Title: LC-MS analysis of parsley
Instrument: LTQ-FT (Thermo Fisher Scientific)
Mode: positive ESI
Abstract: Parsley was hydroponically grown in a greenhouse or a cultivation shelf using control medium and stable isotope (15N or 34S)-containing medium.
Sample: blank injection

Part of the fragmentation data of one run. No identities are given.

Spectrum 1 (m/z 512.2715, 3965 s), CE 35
177.0627:8; 199.1618:15; 254.2536:14; 279.2707:11; 324.1967:11; 390.7318:8; 398.4161:17; 412.1584:13; 465.7247:15; 466.4511:13; 476.2368:23; 481.6648:18; 483.4250:11; 488.6977:23; 489.4739:17; 492.3265:10; 493.6536:100; 494.5248:40

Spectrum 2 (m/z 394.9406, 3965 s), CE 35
349.1486:3; 376.4431:28; 377.3337:100

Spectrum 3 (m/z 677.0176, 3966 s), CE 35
213.2239:19; 233.2052:17; 273.1433:20; 354.0026:28; 358.2657:18; 434.2103:21; 440.1035:18; 550.2491:25; 584.7278:34; 603.3173:23; 604.3468:16; 618.5393:26; 630.3389:52; 632.1317:19; 640.5469:63; 658.5059:100; 659.6422:72; 660.2527:18

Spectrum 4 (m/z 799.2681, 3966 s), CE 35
312.9029:10; 411.7302:10; 428.7161:19; 429.7153:17; 476.9607:21; 531.0510:24; 654.6592:36; 656.2632:28; 679.5796:100; 682.4037:9; 692.1349:58; 698.8986:20; 712.5658:11; 724.8897:19; 753.1973:46; 754.5430:12; 780.7473:56; 781.3914:77

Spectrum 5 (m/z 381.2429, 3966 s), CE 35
321.3883:3; 335.0422:5; 339.9346:8; 353.3256:4; 363.3333:100; 371.4032:3

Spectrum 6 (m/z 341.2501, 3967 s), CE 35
121.0625:3; 323.2572:100

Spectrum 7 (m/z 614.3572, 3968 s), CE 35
186.9422:28; 243.1724:23; 307.1053:58; 331.1210:30; 345.2241:28; 362.8062:33; 395.4009:54; 458.4108:23; 501.1755:30; 521.4491:35; 568.3046:49; 572.9796:55; 578.0799:37; 582.8399:31; 595.8378:100; 596.4683:98; 597.3889:82; 605.9037:26

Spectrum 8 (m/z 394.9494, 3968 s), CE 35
199.0928:3; 297.2807:3; 335.7255:5; 339.1013:3; 359.2176:5; 377.3023:100

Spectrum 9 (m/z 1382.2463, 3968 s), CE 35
1082.2932:72; 1125.6616:100; 1266.0330:66; 1327.8782:17

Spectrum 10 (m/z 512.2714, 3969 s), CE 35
217.1720:29; 283.3289:12; 294.2083:13; 308.2672:13; 344.3481:16; 413.4861:15; 425.1330:14; 427.1658:13; 435.4387:14; 438.5267:18; 453.8652:19; 467.3989:17; 476.6870:20; 484.9399:21; 488.7129:79; 493.6794:42; 494.4897:100; 498.1559:13

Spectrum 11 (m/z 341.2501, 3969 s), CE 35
135.0173:4; 323.2432:100

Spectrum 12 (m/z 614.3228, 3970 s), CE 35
265.2696:12; 307.3257:31; 315.1310:20; 324.9307:15; 400.4174:10; 430.3929:12; 441.2287:22; 516.0368:19; 536.6730:9; 552.2689:11; 569.5179:33; 572.9297:17; 578.8478:22; 595.6339:92; 596.4361:100; 597.3340:50; 598.1597:11; 599.5034:11

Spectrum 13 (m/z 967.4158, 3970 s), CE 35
345.3550:8; 781.7469:5; 878.2729:10; 879.2591:11; 902.9976:21; 908.9099:19; 911.7593:17; 920.7117:16; 925.4206:6; 939.1439:24; 941.6169:22; 949.3943:7; 951.2438:100

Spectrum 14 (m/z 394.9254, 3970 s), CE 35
295.1408:3; 376.4443:19; 377.3176:100

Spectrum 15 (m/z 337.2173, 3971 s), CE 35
119.1244:4; 144.9984:5; 159.0982:5; 187.1642:5; 195.2079:5; 209.0694:4; 211.0058:5; 213.2069:5; 243.2395:9; 253.1969:7; 261.3215:5; 279.1430:9; 293.2049:6; 295.2662:6; 301.2700:9; 309.2553:10; 318.2790:5; 319.2639:100

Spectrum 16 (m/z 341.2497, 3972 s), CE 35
135.0697:3; 323.2676:100

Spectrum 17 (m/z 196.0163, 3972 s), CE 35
94.9345:3; 121.0940:4; 138.0112:73; 139.0883:12; 152.8628:6; 154.9478:100; 159.2025:4; 163.1293:3; 165.1693:5; 168.0453:4; 177.1276:22; 178.1902:10

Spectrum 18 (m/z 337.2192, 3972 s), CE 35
131.0291:4; 159.0691:4; 161.0065:4; 183.1127:5; 199.1066:3; 237.0236:3; 241.2373:7; 243.2364:13; 249.1876:4; 251.2591:3; 261.1791:4; 267.2988:5; 279.3032:7; 295.2665:5; 296.1845:3; 301.3323:8; 309.3525:7; 319.3142:100

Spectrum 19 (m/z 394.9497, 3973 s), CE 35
337.0966:4; 377.3556:100

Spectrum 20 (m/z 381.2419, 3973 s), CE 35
321.3076:5; 323.3300:6; 339.9927:7; 345.3859:3; 363.2728:100; 371.7127:5; 372.6574:7

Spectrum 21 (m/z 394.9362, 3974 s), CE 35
353.1695:3; 359.1288:5; 376.4573:22; 377.3145:100

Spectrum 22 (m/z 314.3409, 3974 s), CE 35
272.7297:8; 296.3247:100; 297.0227:3

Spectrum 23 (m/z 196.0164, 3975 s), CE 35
94.9312:5; 124.0106:4; 133.0818:4; 135.0939:9; 137.9838:91; 139.0621:12; 149.0834:3; 151.1508:9; 152.0526:9; 152.9681:4; 154.9285:100; 163.1456:7; 166.9450:7; 177.1790:34; 178.1497:16

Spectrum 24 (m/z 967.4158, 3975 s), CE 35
481.3754:20; 661.6261:14; 683.6877:17; 710.2841:64; 833.9395:47; 839.1241:39; 886.2419:43; 906.1031:12; 912.2914:22; 912.9913:8; 923.3621:19; 946.1913:47; 948.7561:38; 949.6685:100; 952.2583:51

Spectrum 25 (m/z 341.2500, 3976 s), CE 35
307.3284:3; 325.3156:100

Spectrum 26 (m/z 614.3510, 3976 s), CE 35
284.2200:12; 365.7902:11; 381.3958:17; 443.2886:16; 483.3364:14; 502.9625:16; 509.7773:12; 528.2478:22; 550.8851:13; 554.3000:12; 559.1590:18; 569.3821:18; 570.4471:26; 581.5627:12; 595.7591:19; 596.3799:100; 597.5385:51; 605.5812:11

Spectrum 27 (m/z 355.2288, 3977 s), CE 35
321.3400:11; 339.3234:100

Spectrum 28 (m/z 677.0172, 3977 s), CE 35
268.8972:10; 342.2651:11; 464.7808:11; 509.0884:16; 573.5428:9; 615.2801:16; 616.1017:15; 616.7186:11; 621.0917:13; 631.1354:44; 636.2943:16; 639.6918:14; 640.4944:14; 641.6304:13; 658.2738:100; 659.2758:84; 660.4564:20; 670.1042:10

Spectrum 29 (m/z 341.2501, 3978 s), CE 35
307.2686:4; 325.3516:100

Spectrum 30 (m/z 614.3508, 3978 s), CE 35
247.2092:25; 321.8980:25; 345.4187:26; 367.8945:34; 405.2831:36; 476.2076:20; 498.5587:25; 508.4267:43; 515.4103:18; 521.9932:20; 531.9933:23; 567.9775:31; 578.5462:42; 585.6286:36; 590.9215:21; 595.3153:88; 596.3340:100; 597.3798:96

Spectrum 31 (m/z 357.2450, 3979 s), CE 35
263.1235:3; 338.4146:30; 339.3310:100

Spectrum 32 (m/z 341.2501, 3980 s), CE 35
314.3800:16; 325.3316:100

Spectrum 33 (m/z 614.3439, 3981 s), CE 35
271.3197:17; 320.2408:30; 371.2682:21; 399.1544:24; 449.5235:16; 464.3803:22; 509.1912:27; 531.1522:51; 542.3480:17; 555.3873:15; 559.0745:19; 567.8255:56; 578.5187:24; 579.3337:20; 595.5562:54; 596.3235:100; 597.2786:57; 605.8175:16

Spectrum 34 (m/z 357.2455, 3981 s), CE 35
245.2858:4; 315.7604:6; 321.2293:9; 339.3325:100

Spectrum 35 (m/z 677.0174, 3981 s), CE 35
315.3166:29; 370.3922:41; 394.4036:32; 410.0222:20; 465.8170:24; 466.9866:27; 523.1645:29; 577.3848:45; 579.8718:19; 597.1304:30; 633.3950:25; 637.6834:18; 640.6207:82; 656.1302:53; 657.2811:24; 658.7520:100; 659.5037:29; 667.3486:76

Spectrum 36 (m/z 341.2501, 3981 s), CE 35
121.0742:3; 247.2906:7; 301.0023:3; 323.2692:49; 324.3220:100

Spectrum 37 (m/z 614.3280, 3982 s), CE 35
223.1527:22; 297.2826:24; 345.1877:35; 411.4125:18; 413.1912:20; 414.4528:20; 464.0237:19; 491.4322:29; 509.4488:21; 535.5043:21; 561.1104:30; 565.1138:48; 567.2673:34; 571.5438:25; 577.1346:19; 595.7513:96; 596.5148:100; 597.3156:82

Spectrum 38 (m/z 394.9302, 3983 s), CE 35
280.2131:3; 376.3537:15; 377.2925:100

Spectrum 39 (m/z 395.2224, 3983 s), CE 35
348.9641:3; 376.4419:18; 377.3238:100

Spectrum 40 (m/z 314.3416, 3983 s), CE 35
268.2634:5; 272.9446:5; 286.3471:46; 296.3096:100; 297.2797:4

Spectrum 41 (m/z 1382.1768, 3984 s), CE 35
1380.3438:100

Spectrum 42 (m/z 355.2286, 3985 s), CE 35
267.1076:5; 313.9542:18; 319.2793:4; 331.6548:4; 336.7052:22; 337.4127:100

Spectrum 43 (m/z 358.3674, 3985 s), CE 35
322.2842:3; 340.3649:100

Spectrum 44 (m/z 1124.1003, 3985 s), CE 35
420.3119:35; 440.7639:5; 550.7387:4; 793.7064:9; 813.7509:21; 825.3169:12; 853.8827:8; 877.9050:14; 975.3568:8; 989.9348:13; 991.2675:8; 993.2468:8; 1029.8875:21; 1079.8308:14; 1097.3381:7; 1105.3733:100; 1106.3684:12; 1107.2107:21

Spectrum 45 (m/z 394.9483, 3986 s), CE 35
335.2706:3; 353.1900:3; 358.9958:3; 377.3280:100

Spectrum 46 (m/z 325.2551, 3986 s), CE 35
211.0978:3; 267.0655:4; 268.2773:34; 269.1899:100; 307.2521:33

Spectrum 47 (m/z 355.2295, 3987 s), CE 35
267.0818:4; 313.7736:18; 319.3088:5; 326.3997:88; 337.3811:100

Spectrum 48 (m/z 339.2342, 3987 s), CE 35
147.1139:4; 161.0261:4; 243.0430:4; 293.2365:3; 295.3015:4; 321.2087:100

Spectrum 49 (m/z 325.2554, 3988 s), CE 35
213.1875:3; 247.2670:9; 268.1832:34; 269.2588:100; 307.1729:36

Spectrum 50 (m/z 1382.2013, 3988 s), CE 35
617.5568:26; 897.6943:29; 1069.4637:53; 1147.4744:75; 1262.9906:100

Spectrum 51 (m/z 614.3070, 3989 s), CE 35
192.9702:17; 307.3386:47; 314.9908:13; 335.1887:16; 467.3052:17; 534.1000:30; 567.6022:21; 568.4568:20; 570.0640:18; 572.6602:16; 584.6402:17; 595.2322:27; 596.2398:100; 597.4245:42; 598.2493:16; 599.7681:22; 604.4732:14; 605.6636:19

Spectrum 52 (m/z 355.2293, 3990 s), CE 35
243.1431:4; 261.1675:4; 267.1409:3; 313.8328:19; 319.2346:7; 326.4047:81; 337.2863:100

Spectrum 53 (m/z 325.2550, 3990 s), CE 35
94.9954:3; 185.0533:3; 268.1960:28; 269.1923:100; 289.3261:4; 307.2854:30

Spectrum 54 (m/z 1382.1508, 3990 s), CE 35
1320.6953:40; 1340.1270:100; 1346.5807:38; 1364.8966:43

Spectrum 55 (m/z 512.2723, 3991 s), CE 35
175.2216:11; 183.0431:8; 294.1603:13; 367.2459:11; 377.9695:11; 398.9951:12; 413.3095:11; 422.4659:18; 424.7024:12; 459.3196:8; 471.0258:12; 473.3432:12; 476.6522:36; 484.8560:7; 493.3721:51; 494.1603:100; 495.5012:30; 496.5180:9

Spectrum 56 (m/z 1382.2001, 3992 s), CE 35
723.5623:27; 956.8954:20; 1154.0605:13; 1212.1060:37; 1231.6475:100; 1299.6506:26; 1336.2974:23

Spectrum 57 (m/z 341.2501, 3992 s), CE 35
121.0694:4; 135.1078:3; 161.1196:4; 247.2825:3; 248.2842:3; 301.0005:3; 314.3596:51; 323.2846:57; 324.2823:100

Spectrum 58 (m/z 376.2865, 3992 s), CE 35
151.1039:10; 153.0741:8; 221.8412:7; 235.0756:13; 272.3185:8; 291.3393:16; 295.8086:8; 304.8079:7; 331.2022:15; 334.9343:98; 340.0966:20; 341.2498:58; 347.4247:17; 348.3489:11; 358.3079:100; 359.1971:49; 361.0540:10; 367.8048:18

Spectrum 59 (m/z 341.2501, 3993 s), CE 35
135.1389:4; 247.2755:4; 305.2748:3; 323.2695:100

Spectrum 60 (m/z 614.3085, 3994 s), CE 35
335.3893:12; 391.9645:16; 423.1393:16; 496.2123:9; 510.2764:8; 525.3008:8; 529.4296:9; 532.6013:8; 568.2906:16; 571.6785:12; 578.2861:19; 578.9822:8; 585.3939:25; 590.7605:11; 595.4880:100; 596.5270:94; 597.4376:16; 604.6906:13

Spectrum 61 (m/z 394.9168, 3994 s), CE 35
348.3842:4; 359.3575:3; 376.4558:25; 377.2949:100

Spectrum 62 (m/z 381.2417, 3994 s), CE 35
321.2943:3; 335.2256:6; 344.9908:3; 362.3451:11; 363.2570:100

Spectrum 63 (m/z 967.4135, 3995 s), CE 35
683.0811:28; 685.6838:22; 732.4591:14; 757.5449:10; 770.4009:41; 803.8401:14; 823.5884:12; 847.1611:36; 873.4130:10; 879.1002:36; 880.0109:18; 899.0826:26; 911.8582:60; 919.9876:45; 928.8330:22; 931.0065:10; 949.2108:100; 953.5367:43

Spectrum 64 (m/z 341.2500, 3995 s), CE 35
135.1143:3; 247.2328:5; 323.2601:100

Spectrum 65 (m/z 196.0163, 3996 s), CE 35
119.1342:7; 124.1020:5; 135.1764:9; 136.8615:5; 138.0705:99; 139.1156:14; 151.0099:6; 151.9595:5; 153.1955:3; 154.8509:100; 172.8786:4; 177.1332:21; 178.1413:23

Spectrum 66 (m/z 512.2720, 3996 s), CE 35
153.9749:6; 282.3328:5; 287.0433:9; 313.9247:5; 399.4741:6; 400.9967:9; 413.0659:10; 454.1157:19; 457.0416:19; 466.1459:12; 468.0637:36; 471.0529:20; 474.0855:19; 476.4322:9; 486.6690:10; 493.3776:50; 494.3078:100; 495.2803:33

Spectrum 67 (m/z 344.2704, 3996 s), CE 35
325.2936:30; 326.3203:100

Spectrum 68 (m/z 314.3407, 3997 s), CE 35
268.2561:4; 272.7899:8; 286.3122:34; 296.3361:100

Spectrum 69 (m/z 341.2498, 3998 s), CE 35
135.1124:4; 247.3135:5; 305.2805:4; 312.3026:3; 322.7060:10; 323.3724:100

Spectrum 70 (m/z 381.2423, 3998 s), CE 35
293.1759:4; 323.3607:4; 345.3143:4; 353.4289:6; 360.3205:3; 362.3403:16; 363.2464:100; 372.2839:6

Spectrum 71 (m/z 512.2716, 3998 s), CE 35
289.0886:9; 358.4388:10; 379.2047:10; 382.2394:6; 450.8913:10; 452.0236:6; 453.5485:12; 458.1444:9; 466.7350:9; 472.1830:14; 476.0969:27; 484.5497:10; 485.2939:10; 492.9976:22; 493.7311:37; 494.3627:100; 495.5131:28; 504.0986:14

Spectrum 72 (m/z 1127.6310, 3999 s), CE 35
844.7167:41; 933.1029:44; 953.8380:30; 986.8035:100; 1099.7643:22; 1109.4866:50

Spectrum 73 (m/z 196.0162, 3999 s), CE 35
89.0896:3; 121.1315:6; 133.9384:4; 135.0643:7; 137.9965:61; 138.9588:13; 151.0829:7; 151.9034:11; 152.9660:3; 154.9442:100; 163.0236:7; 177.0921:25; 178.0807:15; 184.0828:12

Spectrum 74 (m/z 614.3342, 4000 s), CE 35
227.2271:10; 291.1877:8; 307.9249:17; 309.1038:7; 323.2233:7; 335.3289:7; 397.3598:7; 414.2363:7; 494.3082:9; 497.2309:8; 515.2620:11; 525.9356:10; 567.9478:23; 577.6880:8; 578.5043:8; 595.7413:100; 596.4560:62; 597.4691:20
